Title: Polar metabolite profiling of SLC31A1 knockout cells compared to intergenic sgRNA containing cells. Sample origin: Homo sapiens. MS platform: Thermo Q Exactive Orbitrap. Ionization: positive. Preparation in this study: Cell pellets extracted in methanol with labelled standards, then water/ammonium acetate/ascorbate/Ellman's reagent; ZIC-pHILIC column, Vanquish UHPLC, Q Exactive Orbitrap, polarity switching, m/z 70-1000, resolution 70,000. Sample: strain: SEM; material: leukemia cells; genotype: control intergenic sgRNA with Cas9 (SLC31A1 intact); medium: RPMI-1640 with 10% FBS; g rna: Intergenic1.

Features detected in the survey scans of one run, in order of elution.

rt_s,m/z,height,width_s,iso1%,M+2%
463,209.011,3.5e5,8,-,-
463,171.068,2.9e5,7,-,-
463,400.243,2.7e5,21,-,-
463,290.134,2.6e5,13,-,-
463,165.051,2.6e5,10,-,-
463,237.076,2.6e5,6,-,-
463,680.477,2.5e5,21,-,-
463,415.008,2.3e5,9,-,-
463,760.581,2.3e5,24,-,-
464,305.086,4.5e5,31,-,-
464,371.108,2.8e5,25,-,-
464,303.099,2.6e5,6,-,-
465,124.063,1.3e6,14,-,-
465,190.084,1.1e6,13,-,-
465,209.092,9.2e5,11,-,-
465,400.174,2.5e5,9,-,-
466,347.096,4.2e5,10,-,-
466,218.079,3.9e5,14,-,-
467,415.134,4.8e5,23,-,-
467,329.134,4.3e5,20,-,-
467,170.081,3.9e5,24,-,-
467,360.128,2.3e5,11,-,-
468,262.139,4.0e5,26,-,-
468,309.071,2.9e5,13,-,-
468,172.073,2.6e5,11,-,-
469,137.071,8.6e5,34,-,-
469,187.043,2.7e5,25,-,-
469,235.129,2.3e5,8,-,-
471,276.071,2.2e6,15,12,-
471,269.076,6.6e5,34,-,-
471,413.139,5.3e5,13,-,-
471,256.093,2.2e5,31,-,-
471,316.113,2.2e5,6,-,-
471,287.095,2.2e5,8,-,-
472,208.045,1.6e6,36,-,-
472,174.040,1.2e6,24,-,-
472,315.118,5.9e5,37,-,-
472,212.106,5.0e5,49,-,-
472,155.107,3.4e5,78,-,-
472,396.149,2.5e5,21,-,-
473,230.027,2.2e6,23,-,-
473,279.090,6.2e5,16,-,-
473,316.064,5.6e5,11,-,-
473,236.014,4.6e5,18,-,-
473,160.133,3.4e5,9,-,-
473,200.066,2.9e5,8,-,-
474,177.087,1.3e6,16,-,-
474,276.118,5.2e5,12,-,-
474,346.124,4.2e5,26,-,-
474,288.119,3.6e5,32,-,-
474,402.102,3.1e5,28,-,-
474,180.066,2.4e5,7,-,-
474,136.060,2.3e5,5,-,-
474,270.108,2.3e5,7,-,-
475,267.119,5.4e5,12,-,-
475,228.098,3.9e5,14,-,-
475,308.133,2.8e5,31,-,-
475,414.101,2.7e5,21,-,-
475,150.055,2.3e5,22,-,-
475,242.102,2.3e5,9,-,-
475,229.118,2.2e5,13,-,-
476,318.080,1.4e6,16,-,-
476,216.048,1.1e6,11,-,-
476,112.039,9.2e5,31,-,-
476,389.118,6.5e5,20,-,-
476,296.097,5.9e5,22,-,-
476,166.097,2.8e5,16,-,-
476,239.066,2.8e5,25,-,-
476,323.144,2.6e5,17,-,-
476,334.053,2.6e5,8,-,-
476,273.059,2.5e5,18,-,-
476,398.128,2.5e5,38,-,-
476,246.001,2.4e5,9,-,-
476,168.069,2.3e5,61,-,-
476,401.118,2.3e5,6,-,-
476,340.102,2.2e5,14,-,-
478,318.129,8.8e5,14,-,-
478,232.129,6.1e5,23,-,-
478,96.044,3.6e5,39,-,-
478,154.097,3.4e5,16,-,-
478,372.092,2.9e5,33,-,-
478,236.102,2.7e5,6,-,-
478,198.040,2.5e5,13,-,-
478,143.053,2.4e5,45,-,-
478,303.069,2.3e5,24,-,-
478,306.081,2.2e5,22,-,-
479,148.060,1.7e6,16,-,-
479,172.024,8.1e5,15,-,-
479,193.061,6.1e5,15,-,-
479,224.103,5.7e5,13,-,-
479,144.102,5.7e5,14,-,-
479,212.084,5.4e5,12,-,-
479,256.100,4.0e5,18,-,-
479,268.093,3.4e5,8,-,-
479,134.081,3.0e5,26,-,-
479,335.116,2.9e5,23,-,-
479,315.129,2.5e5,8,-,-
479,375.139,2.5e5,22,-,-
479,378.139,2.5e5,25,-,-
479,263.076,2.3e5,41,-,-
480,190.035,1.0e6,33,-,-
480,188.055,9.6e5,23,-,-
480,176.055,9.5e5,15,-,-
480,124.087,9.5e5,352,-,-
480,165.066,8.9e5,13,-,-
480,147.029,7.7e5,29,-,-
480,240.107,3.8e5,38,-,-
480,250.051,3.1e5,28,-,-
480,154.013,2.7e5,6,-,-
481,158.081,1.3e6,21,-,-
481,221.085,1.2e6,17,-,-
481,258.059,1.1e6,14,-,-
481,345.092,4.5e5,16,-,-
481,277.089,3.6e5,8,-,-
481,950.931,3.0e5,17,-,-
481,434.128,2.7e5,21,-,-
481,232.101,2.6e5,34,-,-
481,157.033,2.4e5,24,-,-
482,200.103,1.1e6,17,-,-
482,199.108,7.3e5,14,-,-
482,266.066,5.0e5,15,-,-
482,226.035,4.5e5,9,-,-
482,215.094,3.6e5,51,-,-
482,213.094,3.5e5,40,-,-
482,313.175,3.0e5,22,-,-
482,320.145,2.8e5,17,-,-
482,105.066,2.7e5,8,-,-
482,332.108,2.7e5,26,-,-
482,416.118,2.5e5,20,-,-
482,760.581,2.4e5,17,-,-
482,282.097,2.2e5,9,-,-
483,215.052,1.3e6,8,-,-
483,287.076,1.0e6,16,-,-
483,403.084,5.6e5,22,-,-
483,212.087,5.5e5,8,-,-
483,140.071,5.3e5,21,-,-
483,212.085,5.2e5,20,-,-
483,195.038,4.9e5,11,-,-
483,408.113,3.0e5,26,-,-
483,182.092,3.0e5,17,-,-
483,275.075,2.9e5,44,-,-
483,285.071,2.8e5,22,-,-
483,244.094,2.6e5,8,-,-
483,353.097,2.3e5,20,-,-
484,386.994,6.8e5,13,-,-
484,317.047,5.6e5,14,-,-
484,345.080,4.6e5,23,-,-
484,208.060,3.8e5,30,-,-
484,312.071,3.5e5,23,-,-
486,255.097,2.3e6,21,-,-
486,422.032,1.8e6,13,16,-
486,426.987,7.4e5,9,-,-
486,157.050,6.6e5,14,-,-
486,306.075,6.5e5,17,-,-
486,385.128,5.5e5,13,-,-
486,143.045,3.5e5,8,-,-
486,233.077,3.3e5,13,-,-
486,373.074,2.9e5,18,-,-
486,262.139,2.5e5,15,-,-
486,391.086,2.4e5,7,-,-
487,810.132,7.3e5,13,-,-
487,161.056,4.5e5,9,-,-
487,438.123,2.5e5,20,-,-
487,387.139,2.3e5,8,-,-
488,246.058,2.2e6,8,-,-
488,206.066,1.6e6,12,-,-
488,230.102,5.3e5,41,-,-
488,302.097,4.3e5,26,-,-
488,278.027,4.1e5,8,-,-
488,146.045,3.6e5,22,-,-
488,376.134,3.6e5,41,-,-
488,349.123,3.5e5,28,-,-
488,269.065,2.6e5,9,-,-
488,187.043,2.5e5,16,-,-
489,258.097,2.4e6,39,15,-
489,239.102,1.0e6,20,-,-
489,213.123,3.8e5,17,-,-
489,240.142,3.4e5,54,-,-
489,262.032,3.2e5,7,-,-
489,412.144,2.8e5,21,-,-
489,360.128,2.7e5,21,-,-
489,363.139,2.6e5,24,-,-
489,290.134,2.5e5,17,-,-
489,152.034,2.4e5,29,-,-
490,173.092,1.7e6,17,-,-
490,282.060,2.8e5,15,-,-
491,257.065,2.3e6,18,15,-
491,148.097,4.6e5,10,-,-
491,228.196,4.1e5,112,-,-
491,252.061,2.6e5,10,-,-
491,130.086,2.2e5,8,-,-
492,244.129,6.3e5,14,-,-
492,74.023,5.7e5,14,-,-
492,206.056,5.0e5,11,-,-
492,140.082,4.0e5,8,-,-
492,236.113,3.9e5,39,-,-
492,123.040,3.7e5,37,-,-
494,291.118,2.4e6,32,-,-
494,270.108,3.5e5,13,-,-
494,307.039,2.8e5,5,-,-
